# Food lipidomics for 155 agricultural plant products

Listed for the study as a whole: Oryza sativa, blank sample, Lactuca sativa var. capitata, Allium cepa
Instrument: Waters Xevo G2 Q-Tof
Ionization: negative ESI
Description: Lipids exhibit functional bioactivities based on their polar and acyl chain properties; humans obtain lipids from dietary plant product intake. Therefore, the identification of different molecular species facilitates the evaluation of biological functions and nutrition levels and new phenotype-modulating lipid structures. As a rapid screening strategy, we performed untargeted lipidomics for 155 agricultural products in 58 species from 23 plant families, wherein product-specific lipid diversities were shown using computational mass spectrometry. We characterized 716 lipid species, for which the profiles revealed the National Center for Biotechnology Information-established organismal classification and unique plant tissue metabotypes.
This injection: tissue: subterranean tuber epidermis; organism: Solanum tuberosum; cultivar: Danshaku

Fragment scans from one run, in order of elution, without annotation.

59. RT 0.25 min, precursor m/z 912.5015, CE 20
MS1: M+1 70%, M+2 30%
strong (>30%): 704.4246 705.4398 866.4689 866.5167
medium (5-30%): 101.0258 143.0314 145.0550 195.8060 247.0870 336.1211 704.4995 706.4731 707.4506 711.9571 720.4520 735.3381 852.5196 853.4750 864.4164 866.3828 867.4586 867.5028 868.5019 892.4153

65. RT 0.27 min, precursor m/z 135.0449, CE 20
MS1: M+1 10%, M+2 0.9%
strong (>30%): 106.0439 107.0455 107.0580

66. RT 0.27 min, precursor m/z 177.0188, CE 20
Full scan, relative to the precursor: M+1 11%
strong (>30%): 105.0363 133.0287 135.0478 177.0223
medium (5-30%): 103.0153 106.0478 108.0205 110.0035 121.0230 123.0028 125.0246 131.0175 134.0378 135.0382 149.0313 152.0175
weak (<5%): 117.0317

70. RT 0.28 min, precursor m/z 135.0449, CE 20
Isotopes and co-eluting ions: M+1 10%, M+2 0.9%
strong (>30%): 135.0418
medium (5-30%): 105.0401 107.0524

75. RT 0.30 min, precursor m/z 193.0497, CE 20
strong (>30%): 123.0450 133.0274

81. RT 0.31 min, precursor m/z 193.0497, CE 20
strong (>30%): 133.0321
medium (5-30%): 150.0205

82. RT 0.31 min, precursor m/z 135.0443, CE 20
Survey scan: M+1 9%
strong (>30%): 134.1402 135.0506

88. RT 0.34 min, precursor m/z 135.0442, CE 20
strong (>30%): 133.0224 135.0412

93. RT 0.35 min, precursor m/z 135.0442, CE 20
strong (>30%): 105.0444

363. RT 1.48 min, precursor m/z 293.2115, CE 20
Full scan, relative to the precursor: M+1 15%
strong (>30%): 122.8878 185.1195 186.1279 293.2146
medium (5-30%): 117.0462 125.1031 149.0996 179.0008 228.0524 277.2142

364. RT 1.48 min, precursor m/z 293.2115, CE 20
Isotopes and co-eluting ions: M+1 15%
strong (>30%): 197.1215 293.2127
medium (5-30%): 185.1154

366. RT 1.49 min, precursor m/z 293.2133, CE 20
strong (>30%): 114.0965 125.0933 185.1204 197.1215
medium (5-30%): 137.0093 192.1439

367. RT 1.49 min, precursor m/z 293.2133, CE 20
strong (>30%): 149.0900
medium (5-30%): 106.0429 125.0944 171.1002 185.1144 207.0625 250.9970 256.8743 275.2067

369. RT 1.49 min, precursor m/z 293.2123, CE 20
strong (>30%): 125.1016 139.1105 142.1431 197.1117 211.1276
medium (5-30%): 166.8775 184.8831 195.1440

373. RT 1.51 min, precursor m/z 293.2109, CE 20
strong (>30%): 121.0988 123.0813 141.1284 141.1381 149.0885 185.1180 195.7917 197.1141 274.8916
medium (5-30%): 211.1397 267.0510

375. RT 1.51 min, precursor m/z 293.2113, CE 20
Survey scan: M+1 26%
strong (>30%): 125.0946 185.1243 197.1098 237.1355 242.8210
medium (5-30%): 163.0051 165.0209 171.1015 223.0665

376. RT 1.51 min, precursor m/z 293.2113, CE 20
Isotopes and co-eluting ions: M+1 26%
strong (>30%): 141.1277 175.9056 185.1235 197.1289 207.8367 216.8416 225.0019

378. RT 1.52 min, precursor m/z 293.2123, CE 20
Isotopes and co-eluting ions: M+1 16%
strong (>30%): 185.1221
medium (5-30%): 125.1061 148.9814 149.1037 197.1271 208.9783 220.8341 267.0353

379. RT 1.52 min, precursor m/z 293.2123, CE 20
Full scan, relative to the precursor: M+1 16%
strong (>30%): 168.0090 171.1106 178.9935 185.1085 185.1234 253.0361 293.2121

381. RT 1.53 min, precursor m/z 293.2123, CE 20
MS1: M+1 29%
strong (>30%): 121.0978 171.0953 179.0049 223.0372 277.2208

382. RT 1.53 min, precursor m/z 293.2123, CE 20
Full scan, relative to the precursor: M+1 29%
strong (>30%): 185.1219 197.1274 198.1390
medium (5-30%): 186.1251 234.8227

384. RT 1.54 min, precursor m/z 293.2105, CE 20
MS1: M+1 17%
strong (>30%): 163.1183 167.1527 185.1257 213.1632

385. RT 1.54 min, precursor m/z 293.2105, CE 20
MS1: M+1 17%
strong (>30%): 163.0054 185.1214 206.8570 253.0023

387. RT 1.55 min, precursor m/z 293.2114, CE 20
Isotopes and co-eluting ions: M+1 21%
strong (>30%): 149.0920 293.2095
medium (5-30%): 112.0396 125.0992 197.1127 257.7910

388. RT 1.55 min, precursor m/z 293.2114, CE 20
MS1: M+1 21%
strong (>30%): 197.1989
medium (5-30%): 197.1130 250.1555 283.7085 293.2132

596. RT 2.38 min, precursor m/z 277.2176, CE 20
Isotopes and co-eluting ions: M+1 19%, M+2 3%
strong (>30%): 247.1616

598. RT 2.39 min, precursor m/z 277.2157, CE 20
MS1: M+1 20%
strong (>30%): 111.0824 179.1716 187.8509 198.9179 213.0254

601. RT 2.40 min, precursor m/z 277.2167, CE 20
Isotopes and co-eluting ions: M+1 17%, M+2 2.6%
strong (>30%): 100.9286 192.1840 209.7970 219.1469 233.8465 238.2517 243.8280

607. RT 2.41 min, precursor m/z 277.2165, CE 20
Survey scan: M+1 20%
strong (>30%): 208.1615 243.8439

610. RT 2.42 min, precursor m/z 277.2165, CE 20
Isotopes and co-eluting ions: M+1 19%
strong (>30%): 277.2300

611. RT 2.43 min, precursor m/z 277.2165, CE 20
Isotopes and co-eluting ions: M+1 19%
strong (>30%): 147.8833 178.8506 197.8623

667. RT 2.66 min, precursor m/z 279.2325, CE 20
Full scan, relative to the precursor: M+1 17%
strong (>30%): 279.2301
weak (<5%): 149.9404 153.8658 161.8945 243.8315

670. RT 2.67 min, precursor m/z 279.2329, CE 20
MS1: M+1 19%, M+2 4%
strong (>30%): 279.2290
medium (5-30%): 164.1132 228.8343

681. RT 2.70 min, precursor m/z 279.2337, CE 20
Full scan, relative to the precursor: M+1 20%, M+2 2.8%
strong (>30%): 279.2325

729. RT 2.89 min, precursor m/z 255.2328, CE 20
strong (>30%): 106.2274 147.8941

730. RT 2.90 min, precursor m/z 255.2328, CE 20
strong (>30%): 255.2189 255.2462

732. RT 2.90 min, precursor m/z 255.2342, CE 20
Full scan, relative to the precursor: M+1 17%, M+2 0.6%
strong (>30%): 111.0478 226.9732

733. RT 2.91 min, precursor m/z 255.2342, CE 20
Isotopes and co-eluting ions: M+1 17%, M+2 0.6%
strong (>30%): 255.2360
medium (5-30%): 157.8904 166.8637 171.0043

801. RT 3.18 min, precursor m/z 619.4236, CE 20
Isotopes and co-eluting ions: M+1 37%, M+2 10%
strong (>30%): 134.2969

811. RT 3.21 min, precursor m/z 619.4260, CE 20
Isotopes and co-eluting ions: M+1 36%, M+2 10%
strong (>30%): 157.9440

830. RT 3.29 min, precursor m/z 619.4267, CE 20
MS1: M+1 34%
strong (>30%): 106.8882 109.8852 190.0391 339.3183 619.4316

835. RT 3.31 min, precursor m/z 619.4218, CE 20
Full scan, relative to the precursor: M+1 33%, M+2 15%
strong (>30%): 201.9697 619.4302

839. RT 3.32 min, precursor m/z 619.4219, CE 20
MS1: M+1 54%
strong (>30%): 209.8463

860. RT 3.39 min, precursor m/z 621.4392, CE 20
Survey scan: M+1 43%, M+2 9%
strong (>30%): 148.1003

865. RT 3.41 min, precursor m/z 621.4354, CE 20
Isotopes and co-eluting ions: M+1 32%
strong (>30%): 213.8529

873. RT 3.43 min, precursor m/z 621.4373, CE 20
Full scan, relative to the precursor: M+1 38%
strong (>30%): 178.8429 283.2509 547.1675

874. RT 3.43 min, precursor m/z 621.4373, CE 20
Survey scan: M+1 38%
strong (>30%): 122.9127

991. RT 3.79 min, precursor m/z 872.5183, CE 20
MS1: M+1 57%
strong (>30%): 131.8694 158.9748 159.9726

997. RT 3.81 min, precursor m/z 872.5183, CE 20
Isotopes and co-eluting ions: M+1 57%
strong (>30%): 158.9714 159.9762 277.2141 569.2190 580.1573 792.3965

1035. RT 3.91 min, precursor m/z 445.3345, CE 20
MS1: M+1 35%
strong (>30%): 133.0285 430.3081 431.3081 445.3382
medium (5-30%): 107.0426 134.0304 149.0244 177.0105 178.0317 262.1366 289.1388 303.1789 431.3398
weak (<5%): 106.0388 163.0468 276.1334 317.1761 345.1960 345.2261 346.2090 359.2079 359.2373 375.2314 387.2787 394.8048 401.2624 432.2927 432.3187

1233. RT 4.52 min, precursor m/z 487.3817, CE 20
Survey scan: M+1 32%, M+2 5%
strong (>30%): 133.0281 472.3576 473.3561 487.3789
medium (5-30%): 134.0309 177.0218 178.0220 247.0975 474.3615
weak (<5%): 105.0297 132.0230 149.0258 159.8337 160.0156 177.1093 180.8351 190.0928 205.1123 247.1162 345.2126 401.2573 402.2756 443.3101 471.3459 474.4025 475.3728
